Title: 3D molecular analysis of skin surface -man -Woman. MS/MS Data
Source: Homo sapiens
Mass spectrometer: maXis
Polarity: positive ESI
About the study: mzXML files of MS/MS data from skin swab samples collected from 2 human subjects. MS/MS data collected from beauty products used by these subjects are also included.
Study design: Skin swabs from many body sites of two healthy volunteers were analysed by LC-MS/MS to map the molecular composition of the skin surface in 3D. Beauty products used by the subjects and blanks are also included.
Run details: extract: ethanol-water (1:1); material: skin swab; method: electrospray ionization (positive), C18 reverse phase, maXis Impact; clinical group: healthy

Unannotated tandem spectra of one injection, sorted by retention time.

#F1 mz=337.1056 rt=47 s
mzs = [337.1042,316.8788,221.9134,169.0322,223.0950,278.9207,334.3028,335.1367,174.8837,282.8368,222.2248,147.9386,231.2363,283.0410]
intensities = [10000,2808,2759,2463,2217,2118,1871,1871,1774,1576,1478,1035,985,690]

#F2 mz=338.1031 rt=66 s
mzs = [338.1061,317.1848,277.0567,131.0040,293.1939,218.9709]
intensities = [10000,9232,7114,6924,3076,1154]

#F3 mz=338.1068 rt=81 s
mzs = [224.8624,338.1089,179.9800,211.2009,258.1269,136.0731,313.1814,279.2244,321.2067,127.1105,313.2237,127.1419]
intensities = [10000,8071,7369,7192,6667,6490,6490,5965,5788,5086,4035,1052]

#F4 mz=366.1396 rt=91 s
mzs = [341.2341,360.0033,204.1254,281.2037,271.1749,349.0754,299.1921,340.8393,285.1425]
intensities = [10000,7946,7531,7397,4933,4384,4246,4246,3973]

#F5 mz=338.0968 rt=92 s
mzs = [319.6891,187.0903,151.0004,225.1133,319.1519,215.2203]
intensities = [10000,6376,5362,4202,3766,3043]

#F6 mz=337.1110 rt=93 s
mzs = [265.8908,295.0746,285.0983,327.1588,176.1632,183.1148,167.1027,195.8280,311.0607,279.8498,321.3027,285.2530,124.9675,319.1550]
intensities = [10000,9642,9289,9107,8931,8038,7855,7503,7503,7321,7321,7145,6786,6610]

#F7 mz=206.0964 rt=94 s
mzs = [188.0686,146.0650,144.0814,132.0813,147.0616,145.9317]
intensities = [10000,3296,2443,1761,1477,1080]

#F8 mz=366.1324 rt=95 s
mzs = [225.9109,136.0729,233.0931,272.0470,295.1395,340.2216,137.9671,253.7420,118.8498,195.0711,331.3336,340.8460,301.2470,308.9230]
intensities = [10000,9080,7965,7226,7038,6484,6111,5557,5373,5188,4446,3889,2779,2408]

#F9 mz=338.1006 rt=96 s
mzs = [291.7031,294.7433,131.0040,298.0293,244.9922,105.0704,321.3207,311.0539,336.2137,292.1588,335.3493,200.0677]
intensities = [10000,8363,7705,6884,6395,5574,5574,5411,5411,3442,3279,984]

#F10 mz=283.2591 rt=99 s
mzs = [173.0493,219.2125,237.2137,147.0424,179.8384,179.0039,221.0760,131.0063,281.1296,176.0127,105.0683,143.1060,265.2033,150.9049]
intensities = [10000,9284,9284,8926,8926,8574,7858,7500,7500,6963,6605,6605,6605,6426]

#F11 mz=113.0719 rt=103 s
mzs = [89.9952,88.0497]
intensities = [10000,9687]

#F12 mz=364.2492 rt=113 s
mzs = [324.1744,234.0760,249.1565,279.1979,321.1034,276.9211,347.3112,274.9968,180.8194,290.6810,308.3116,324.1457,300.9160,295.1161]
intensities = [10000,7427,7427,6855,6855,6431,6143,5859,5430,5288,5142,4856,4714,4570]

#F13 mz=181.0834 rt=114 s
mzs = [141.9585,138.0468,147.0497,130.9745,141.8304,139.9651,137.0873,118.9368,163.0701,163.9354]
intensities = [10000,4121,3894,3435,3435,3359,2749,2671,1603,1375]

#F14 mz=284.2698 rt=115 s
mzs = [131.0039,196.0230,275.2539,149.1252,265.2518,200.0620,257.2320,197.0833,245.8870,262.0491]
intensities = [10000,9802,9604,8625,8037,7255,7057,6078,5292,2745]

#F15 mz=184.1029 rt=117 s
mzs = [141.9569,159.9687,169.1284,97.9688,129.9375,144.9786,132.9450,113.9613,142.9594,96.0899]
intensities = [10000,8415,5854,5366,5244,4756,4634,4390,3659,1220]

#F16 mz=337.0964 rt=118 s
mzs = [331.8483,156.9895,324.0557,217.9647,223.1077,293.1777,275.1582,335.2981,266.0044,331.2250,247.9418,299.1676,206.0919,212.9601]
intensities = [10000,9559,9415,7943,7795,7646,6764,6764,6472,5882,5590,5590,5441,5297]

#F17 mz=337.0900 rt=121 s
mzs = [153.0886,263.0067,311.0499,143.0273,194.9653,285.1653,299.1674,335.1703,224.0509,319.2152,335.2213,334.1981,289.2468,216.8904]
intensities = [10000,9832,9313,7243,6209,5862,5862,5862,5690,5519,5172,4657,4485,3795]

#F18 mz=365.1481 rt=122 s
mzs = [363.1779,193.0469,350.2581,353.1659,297.1808,344.7372,270.1330,327.2269,337.1592,301.1363,304.6835,322.2879]
intensities = [10000,5199,4498,4199,4100,4100,4000,4000,3801,2900,2100,1600]

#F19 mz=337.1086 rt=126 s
mzs = [337.1042,315.3937,209.1147,291.0407,289.1795,185.0295,133.0279,123.1210,297.1470,206.1035,112.9894,128.8917,163.0751,97.0995]
intensities = [10000,1403,1270,1247,1180,1113,1069,1047,1025,1002,980,936,936,891]

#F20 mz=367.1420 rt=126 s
mzs = [365.1363,365.2335,337.2000,210.1493,277.2126,283.1360,170.0904,302.8559,303.9410,304.0139,304.0902]
intensities = [10000,3096,3032,2773,2517,2517,2064,1548,1161,1097,774]

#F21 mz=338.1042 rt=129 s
mzs = [338.1031,244.9985,296.0398,306.3713,295.1911,263.9375,335.1781,282.1254,254.0213,302.0562,336.2649,236.9532]
intensities = [10000,3381,3169,2817,2675,2535,1971,1760,1409,1409,1267,423]

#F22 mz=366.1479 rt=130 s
mzs = [295.1847,299.1854,262.1076,351.0567,194.0887,239.8453,297.9576,319.1627,336.7984,145.9513,251.7459,359.2486,308.0951,192.1359]
intensities = [10000,8273,8080,7114,6733,6733,6733,6540,6153,5770,5770,5577,3653,2693]

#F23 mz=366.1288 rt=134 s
mzs = [213.1346,187.9378,282.8581,364.2946,339.2169,306.0336,340.7986,322.2491,281.0433,283.1259,137.9111,149.0136,349.3467,243.1056]
intensities = [10000,9291,8753,8574,8394,8215,8036,7857,7677,7502,7323,7323,7323,7143]

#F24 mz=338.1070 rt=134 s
mzs = [338.1107,262.2395,320.9036,304.8960,281.1268,269.0387,167.9685,296.9138,335.2730,293.1770]
intensities = [10000,6487,5949,5407,5271,5136,4864,4729,4597,3784]

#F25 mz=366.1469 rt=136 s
mzs = [280.0897,164.9690,343.0988,122.0280,277.1230,167.1260,362.3671,342.9624,343.1947,206.0949]
intensities = [10000,5875,5557,5239,5082,4286,4129,3811,2857,1905]

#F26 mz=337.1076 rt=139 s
mzs = [337.1045,248.7232,314.1330,319.3439,193.9888,213.9025,267.2788,318.2387,217.7506,329.1965,195.1687,325.0207,252.9789,253.0169]
intensities = [10000,1000,920,920,880,880,880,860,760,700,640,620,600,600]

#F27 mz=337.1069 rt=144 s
mzs = [337.1048,223.1733,235.0209,300.0292,252.9472,282.9385,303.1886,214.9255,173.1359,213.0533,304.9170,293.2214,223.0247,270.9979]
intensities = [10000,1486,1203,1203,1179,1155,1132,1108,1085,1061,1038,1014,991,991]

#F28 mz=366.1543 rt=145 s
mzs = [291.2650,306.2809,129.0545,227.0105,188.9187,266.1476,343.9771,295.2836,257.0057,326.8820,231.0619,285.7073,362.3257,305.7656]
intensities = [10000,9657,9308,8447,7760,6894,6894,6207,5346,4654,3621,3275,2758,2586]

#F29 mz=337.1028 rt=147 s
mzs = [337.1031,166.8815,131.0016,227.0312,266.1342,120.8479,309.9769,225.1085,273.1117,300.8671,335.1742,293.0097,222.0238,335.1450]
intensities = [10000,1455,1414,1147,1127,1086,1086,984,963,963,942,922,861,840]

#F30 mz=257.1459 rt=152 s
mzs = [236.0627,215.0861,198.0237,223.1407,116.9827,239.1421,165.9087,254.9042,237.0760,186.2391,254.1453,255.1267]
intensities = [10000,8124,7340,6871,6407,5781,5154,4843,4374,3593,3435,1718]

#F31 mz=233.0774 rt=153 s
mzs = [233.0750,171.0314,231.1678,193.9749,173.9671,145.0652,231.1134,192.8676]
intensities = [10000,4160,3716,3540,3008,2920,2212,531]

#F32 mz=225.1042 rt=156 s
mzs = [223.0901,120.0550,195.9394,143.9596,121.0603,209.1520,171.0677,169.0794,191.1794,141.9583,113.9604,122.9245]
intensities = [10000,8336,6798,6667,5769,5769,5385,5128,5128,4744,4231,769]

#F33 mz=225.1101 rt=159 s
mzs = [223.0931,167.0697,141.0140,192.0340,194.1221,225.1082,160.9809,193.1582,223.1350,155.9865]
intensities = [10000,6416,3523,3208,3081,3020,2642,1761,1572,1321]

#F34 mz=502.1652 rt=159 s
mzs = [299.1443,224.9911,325.1324,158.0867,360.2455,424.0359,248.0240,286.1655,251.0329,502.1678,365.1163,411.0137,245.1330,442.1483]
intensities = [10000,9161,8745,8329,7705,7497,7289,7081,6873,6873,6665,6456,6248,4789]

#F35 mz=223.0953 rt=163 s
mzs = [223.0970,109.0302,183.1255,201.9780,182.9585,181.0761]
intensities = [10000,3777,3777,2593,1926,1704]

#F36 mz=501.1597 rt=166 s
mzs = [501.1594,498.6558,285.0921,499.1601,337.1016,152.0614,416.9664,475.0782,304.8685,181.0471,261.1192,414.9530,417.9180,344.8342]
intensities = [10000,1598,1392,1340,1212,1031,1031,1031,980,953,953,953,953,902]

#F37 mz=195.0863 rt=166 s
mzs = [195.0865,138.9580,193.0806,152.9684,135.0512,193.0585]
intensities = [10000,2500,2434,2172,2040,1908]

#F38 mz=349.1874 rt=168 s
mzs = [185.0791,186.0877,291.0883,153.0545,313.0018,163.0675,263.9991,180.0414,312.1116,172.0690,144.9933,314.3484,332.1280,211.0766]
intensities = [10000,3967,3640,3533,2664,2610,2500,2445,2283,2228,2119,2119,2065,1902]

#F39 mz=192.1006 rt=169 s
mzs = [192.1018,167.9787,138.0653,150.0966,148.9770,120.0724,101.9379,134.9423,186.9648]
intensities = [10000,3865,3560,3408,3333,3257,3030,2954,2349]

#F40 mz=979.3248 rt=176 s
mzs = [501.1552,502.1611,833.1929,566.0045,258.0507,662.0002,206.0583,304.0875,498.1456,292.1868,776.7036,347.1449,503.1502,780.6581]
intensities = [10000,6050,2137,2017,1976,1936,1814,1814,1814,1774,1774,1733,1733,1733]

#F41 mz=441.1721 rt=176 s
mzs = [441.1699,395.8035,434.7344,247.1360,328.2299,145.0679,129.0547,283.1567,89.0802,263.0949,281.1407,129.1045,350.1031,204.0774]
intensities = [10000,3533,3533,3479,2935,2664,2610,2391,2336,2336,2283,2228,2228,2174]

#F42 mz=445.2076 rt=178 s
mzs = [265.1428,193.0871,247.1310,263.1267,264.9476,243.2106,266.1452,189.1240,199.1141,251.1272,262.8588,214.1996,283.0725,284.0847]
intensities = [10000,4102,3076,2693,2522,2264,2179,2051,2051,2008,2008,1965,1923,1923]

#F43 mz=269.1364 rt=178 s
mzs = [267.1199,267.1471,228.0403,249.1166,184.0589,210.9610,235.2041,152.0687,251.1187,205.0620,229.9982,231.1255,98.9737,129.0703]
intensities = [10000,8032,4509,4426,4016,4016,3936,3606,3442,3032,2952,2869,2788,2705]

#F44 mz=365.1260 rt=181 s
mzs = [213.0733,241.1503,317.8653,245.9368,363.2046,359.2401,185.0617,360.0970,363.2500,111.0177,184.0639,247.0868,200.0646,338.7033]
intensities = [10000,10000,8796,8279,8279,7932,7068,7068,7068,6898,6898,6898,6721,6551]

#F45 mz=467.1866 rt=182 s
mzs = [467.1908,200.9953,250.9854,287.1324,235.1096,195.0798,297.1645,281.1704,126.9782,321.1321,239.0815,241.1479,283.1463,365.1198]
intensities = [10000,2305,2130,2130,2087,2043,1957,1913,1826,1782,1740,1740,1740,1696]

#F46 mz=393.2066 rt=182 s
mzs = [393.2111,343.0993,213.1523,280.0568,207.1366,226.0670,209.0804,267.1525,342.3403,130.0763,258.1431,152.0712,151.0445,257.0282]
intensities = [10000,2605,2465,2418,2325,2279,2140,2140,2140,2000,1953,1907,1814,1768]

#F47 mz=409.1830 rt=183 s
mzs = [409.1832,278.1626,363.7444,207.1022,385.6996,97.0270,303.0988,272.0640,228.1878,311.0894,407.1689,201.0659,294.0914,295.0787]
intensities = [10000,2605,2107,1915,1840,1801,1724,1686,1648,1648,1494,1456,1417,1417]

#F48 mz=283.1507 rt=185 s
mzs = [283.1499,251.0863,242.0821,265.1374,281.1351,227.0766,194.9908,97.1015,201.0121,177.0019,135.0766,139.0401,235.0851,139.1199]
intensities = [10000,3333,2871,2346,2037,1852,1605,1573,1573,1512,1482,1482,1450,1389]

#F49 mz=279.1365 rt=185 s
mzs = [258.0822,120.0944,120.0770,224.0633,260.1102,226.1028,215.1006,233.0692,264.0348,203.0887,233.1421,147.0739,211.0709,249.0718]
intensities = [10000,9795,9390,9185,8774,7959,7754,7754,7549,7349,7144,6938,6938,6938]

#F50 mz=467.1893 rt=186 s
mzs = [467.1901,251.0802,207.0622,397.7935,109.1012,185.0488,267.1555,372.0900,268.1779,241.0677,268.0900,131.0840,301.1373,170.0725]
intensities = [10000,2236,2155,2073,2032,1992,1992,1951,1830,1748,1748,1708,1666,1626]

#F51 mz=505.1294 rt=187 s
mzs = [505.1260,453.7664,112.0881,279.1517,193.0946,143.0302,503.3027,473.3492,485.3370,281.1306,321.8425,137.0549,460.1270,327.0192]
intensities = [10000,3813,3237,2805,2734,2661,2661,2517,2517,2446,2446,2374,2374,2302]

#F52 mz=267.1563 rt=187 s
mzs = [267.1565,265.1407,207.0939,249.1130,147.0790,175.0842,145.1015,231.1415,189.1244,139.1085,121.0563,141.0732,250.1170,163.1137]
intensities = [10000,3853,3074,2510,2164,2164,2122,2122,2035,1904,1862,1862,1862,1818]

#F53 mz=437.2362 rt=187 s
mzs = [437.2392,435.5151,118.0617,376.1674,379.1534,228.9223,391.1882,237.1102,393.1156,129.0276,399.4073,233.0849,251.1214,374.1742]
intensities = [10000,3237,3064,3064,2891,2659,2659,2600,2600,2485,2369,2312,2139,2139]

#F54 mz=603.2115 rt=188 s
mzs = [603.2089,249.1113,275.1031,600.3485,434.7512,265.1328,369.2318,316.2223,337.1205,476.1469,600.0218,601.3926,193.8145,360.1060]
intensities = [10000,6782,5044,4609,4175,3999,3999,3914,3914,3914,3914,3914,3826,3826]

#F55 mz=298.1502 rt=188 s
mzs = [185.0625,257.2424,247.1411,266.0670,107.0631,177.0658,131.0477,163.0755,184.0539,149.0611,211.0756,227.1250,154.1649,185.1008]
intensities = [10000,6697,6185,5462,5357,5357,5050,5050,5050,4945,4945,4945,4845,4739]

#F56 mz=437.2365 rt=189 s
mzs = [437.2344,391.8647,399.1320,356.1729,149.0598,367.1266,347.0664,163.0803,181.0310,177.0839,350.0727,343.0402,396.3732,262.1204]
intensities = [10000,2046,2046,1970,1932,1895,1855,1780,1704,1591,1591,1553,1553,1401]

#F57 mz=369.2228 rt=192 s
mzs = [369.2237,367.1737,367.1977,208.1114,150.9538,210.1868,285.1691,219.1035,235.9768,237.1003,334.1003,209.0370,235.1306,209.1550]
intensities = [10000,7104,3826,2568,2458,2458,2405,2186,2076,2021,2021,1968,1913,1803]

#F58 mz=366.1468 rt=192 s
mzs = [234.1275,95.1015,282.2825,295.1637,162.0296,307.1208,301.1402,314.8601,322.2240,169.0821,185.9538,346.1249,179.0652,181.0817]
intensities = [10000,5409,4427,4263,4181,3934,3606,3606,3606,3524,3444,3361,3279,3279]

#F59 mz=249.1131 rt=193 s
mzs = [249.1127,132.0586,193.1246,171.0756,151.1104,159.1190,116.0673,136.0684,173.0991,219.1005,128.0622,176.1395,189.0882,213.1112]
intensities = [10000,1931,1744,1589,1526,1495,1464,1464,1464,1401,1371,1371,1339,1309]

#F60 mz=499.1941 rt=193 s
mzs = [499.1976,181.0498,190.0556,479.1556,339.1654,343.1085,407.6544,144.0123,207.0704,342.1299,125.0210,197.0471,347.1217,456.3044]
intensities = [10000,8140,3770,3496,3005,3005,3005,2788,2788,2568,2515,2515,2458,2295]

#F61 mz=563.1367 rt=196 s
mzs = [563.1371,267.1556,123.0528,547.1055,321.1324,121.0650,209.9709,221.0765,237.9689,389.1515,515.1693,189.0558,248.0868,319.1062]
intensities = [10000,3630,3579,3000,2896,2683,2421,2421,2421,2421,2421,2368,2368,2368]

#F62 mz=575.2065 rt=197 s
mzs = [367.1730,397.1469,145.0679,389.1318,99.0451,189.1160,295.1542,365.1354,165.9705,387.1476,505.1577,167.0677,233.0756,417.1500]
intensities = [10000,9653,9300,8947,8248,7895,7368,7368,7195,7021,6842,6669,6669,6495]

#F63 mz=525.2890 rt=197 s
mzs = [525.2849,181.0487,267.1595,163.0754,327.1633,522.6775,219.0982,265.1261,505.2694,499.8793,279.1352,124.9901,220.1192,347.0632]
intensities = [10000,3145,1943,1438,1422,1074,1042,1042,980,932,900,884,884,884]

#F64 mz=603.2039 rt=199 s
mzs = [603.2009,151.0348,285.0990,94.0313,235.0792,328.0927,354.2114,546.1465,179.2280,447.1762,315.1292,599.9333,320.1023,269.3265]
intensities = [10000,3555,2534,2444,2444,2267,2267,2222,2134,2134,2089,2089,2045,2000]

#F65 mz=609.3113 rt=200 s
mzs = [609.3078,365.1342,413.6888,538.8307,309.1677,249.1001,267.1747,283.1496,262.0753,307.1497,560.1848,275.9946,277.0868,389.1116]
intensities = [10000,4395,2460,2339,2137,2057,2057,1976,1814,1814,1774,1733,1733,1693]

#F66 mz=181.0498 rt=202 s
mzs = [181.0482,123.0070,142.0248,142.1481,137.0220,153.0520,110.0385,95.0374,97.9700,137.0663,151.0639,114.0264]
intensities = [10000,3660,3123,2732,2292,2244,2195,1757,1708,1708,1317,829]

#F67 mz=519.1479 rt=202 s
mzs = [519.1526,247.7603,350.0687,451.8723,489.4974,267.1615,365.1307,315.0403,134.0468,100.0477,343.1058,176.0022,227.0854,361.1898]
intensities = [10000,2537,2462,2090,1940,1829,1716,1680,1567,1530,1530,1493,1493,1455]

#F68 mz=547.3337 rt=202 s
mzs = [542.8527,114.9443,207.9794,398.2574,307.1560,151.0199,207.0618,393.2210,89.0912,287.1287,547.3417,419.6772,247.9765,295.9782]
intensities = [10000,8867,8706,8225,7902,7578,7578,7578,7416,7416,7255,7098,6936,6775]

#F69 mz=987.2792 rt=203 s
mzs = [505.1317,506.1278,181.0511,237.0821,380.0329,216.1294,369.0474,275.0497,688.6874,107.0444,838.6756,533.1767,681.1864,392.2234]
intensities = [10000,5835,3611,3542,3472,3403,3403,3264,3264,3125,3057,2986,2917,2778]

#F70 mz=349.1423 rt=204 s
mzs = [319.0986,238.1037,151.0347,334.1734,181.0792,188.2354,199.1062,308.0007,193.9777,331.1060,181.0444,182.0232,207.1365,301.1059]
intensities = [10000,6485,6351,6351,6218,6084,6084,6084,5946,5678,5540,5406,5272,5000]

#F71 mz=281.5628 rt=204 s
mzs = [270.0528,261.0162,279.1182,183.1047,254.1452,248.0676,163.1159,165.0842,107.0773,120.0835,279.1550,225.0864,242.0728,263.1138]
intensities = [10000,7021,5425,5317,5215,5107,5000,4788,4680,4575,4363,4148,4148,4148]

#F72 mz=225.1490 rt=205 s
mzs = [209.1556,207.0970,191.1359,205.0879,131.0840,135.0791,207.1362,109.1033,223.1000,222.9983,181.0821,162.0299,127.1085,211.1029]
intensities = [10000,2832,2146,1931,1846,1846,1846,1760,1716,1631,1588,1545,1416,1416]

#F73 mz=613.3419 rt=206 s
mzs = [613.3411,610.5287,560.1139,267.1693,339.1986,307.1698,499.2157,181.0818,283.2567,414.9243,231.0105,611.1978,611.7982,342.1854]
intensities = [10000,2307,2094,2051,2051,2008,1965,1880,1880,1880,1837,1837,1794,1709]

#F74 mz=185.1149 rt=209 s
mzs = [185.1145,155.0702,113.9796,166.0854,163.1157,164.1086,183.0610,183.1283,95.0316,154.8943]
intensities = [10000,3533,3066,2932,2734,2600,2400,2134,1733,533]

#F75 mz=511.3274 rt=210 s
mzs = [267.1549,181.0463,181.0709,268.1605,105.1009,187.0818,213.7538,508.1534,87.1202,325.0921,119.0496,284.1548,313.0825,129.0476]
intensities = [10000,2783,1804,1737,944,944,894,894,860,809,793,793,793,759]

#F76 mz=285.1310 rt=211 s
mzs = [285.1299,269.1756,207.0732,183.0986,145.0986,267.0572,184.0938,251.1268,283.1290,231.1312,140.0509,156.0905,249.1342,265.1416]
intensities = [10000,2825,2769,2712,2656,2429,2260,2260,2260,2203,2090,2034,1978,1978]

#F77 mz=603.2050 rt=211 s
mzs = [603.2017,183.0690,600.2982,567.1729,600.9122,160.0744,499.4419,414.1458,476.3580,557.1777,277.1162,273.9511,319.1123,381.0651]
intensities = [10000,1909,1545,1515,1484,1455,1425,1394,1364,1333,1273,1212,1212,1212]

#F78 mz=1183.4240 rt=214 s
mzs = [603.1987,604.2059,605.2191,248.2522,441.1439,308.0072,293.0132,598.2561,481.1267,604.0976,334.0820,894.7792,751.1435,125.8970]
intensities = [10000,2766,2124,1282,1099,952,916,879,861,861,824,806,787,769]

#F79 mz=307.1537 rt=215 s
mzs = [307.1517,118.0679,257.2003,232.0916,237.0298,305.1810,211.0678,305.1482,156.1105,273.0790,93.1147,260.2063,288.1211,265.1385]
intensities = [10000,1993,1576,1511,1511,1511,1479,1447,1415,1415,1287,1287,1254,1190]

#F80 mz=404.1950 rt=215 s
mzs = [404.1964,235.0879,393.2013,393.7048,258.0852,313.0228,179.0812,357.0822,389.0877,205.0847,318.0894,272.0144,125.0566,220.0916]
intensities = [10000,3926,3613,3247,3037,2983,2671,2617,2617,2566,2566,2512,2461,2461]

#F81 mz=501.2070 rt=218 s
mzs = [499.1928,501.2084,499.2695,76.9122,96.8565,233.0602,481.2586,418.1216,193.1221,251.1368,319.1699,498.1650,321.1107,342.1636]
intensities = [10000,8286,2317,1809,1746,1650,1650,1619,1555,1460,1396,1396,1365,1365]

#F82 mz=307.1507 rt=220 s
mzs = [307.1476,278.0441,305.1210,127.0764,292.1894,145.0288,137.0612,140.0342,253.0033,146.1214,183.1090,235.1392,249.1557,235.0842]
intensities = [10000,1729,1666,1636,1636,1573,1482,1482,1450,1420,1420,1420,1420,1389]

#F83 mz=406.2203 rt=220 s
mzs = [406.2184,354.0974,391.2418,404.2264,384.2141,209.1487,219.1235,395.2114,297.7263,371.1597,387.1339,403.1729,221.1387,242.1525]
intensities = [10000,4443,4075,4075,3999,3926,3853,3481,3408,3408,3333,3333,3259,3259]

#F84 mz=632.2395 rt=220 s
mzs = [129.0993,137.1008,213.0907,500.2107,229.0596,351.2017,632.2306,282.9510,629.7724,307.1478,319.1194,470.1437,300.9529,499.1837]
intensities = [10000,10000,9833,9666,8999,8832,8666,8499,7832,7665,7665,7665,7331,7331]

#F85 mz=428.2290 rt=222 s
mzs = [428.2265,298.1116,425.7208,217.1221,389.2287,409.2067,248.1472,137.0638,144.0742,294.1513,210.1895,247.8415,277.1758,326.1587]
intensities = [10000,1959,1614,1584,1556,1556,1440,1412,1412,1383,1355,1326,1326,1326]

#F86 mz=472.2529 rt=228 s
mzs = [472.2562,221.1380,469.2617,263.1241,348.1161,301.0605,189.1155,308.9510,245.1323,470.7447,234.0848,261.1078,277.1195,292.0940]
intensities = [10000,4978,4424,2856,2673,2581,2534,2489,2396,2305,2212,2212,2212,2212]

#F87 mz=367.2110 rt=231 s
mzs = [367.2097,365.1379,365.1890,251.1270,347.1441,131.9237,237.1371,252.1405,349.1660,159.1367,273.1548,267.1160,87.0701,209.1234]
intensities = [10000,4653,3518,2161,1967,1440,1440,1385,1385,1357,1246,1219,1191,1191]

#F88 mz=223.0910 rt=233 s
mzs = [212.1102,193.1635,184.9755,223.0904,207.1408,141.9513,165.0868,113.1461]
intensities = [10000,9310,7417,7069,6037,5000,2069,1035]

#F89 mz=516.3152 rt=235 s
mzs = [516.3111,514.3113,513.9006,509.2817,296.0679,324.1570,459.2951,439.1402,514.7944,293.0788,513.2060,263.0206,438.2606,187.1041]
intensities = [10000,6855,5405,5083,4597,4517,4194,4114,4114,4033,3953,3872,3872,3792]

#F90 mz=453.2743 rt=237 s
mzs = [451.2651,453.2790,450.1060,442.1396,433.1252,451.2089,367.4167,416.7674,403.2025,125.0968,389.2021,364.1620,354.0202,436.2654]
intensities = [10000,6929,3755,3220,2927,2927,2781,2781,2390,2341,2292,2244,2146,2146]

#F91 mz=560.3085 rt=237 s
mzs = [560.3124,560.3070,301.2408,337.1029,399.1084,437.1400,507.2395,540.6714,143.1181,558.1800,386.1962,465.1570,547.5706,333.1156]
intensities = [10000,5947,5337,4663,4189,3918,3918,3784,3716,3582,3242,3242,3242,3176]
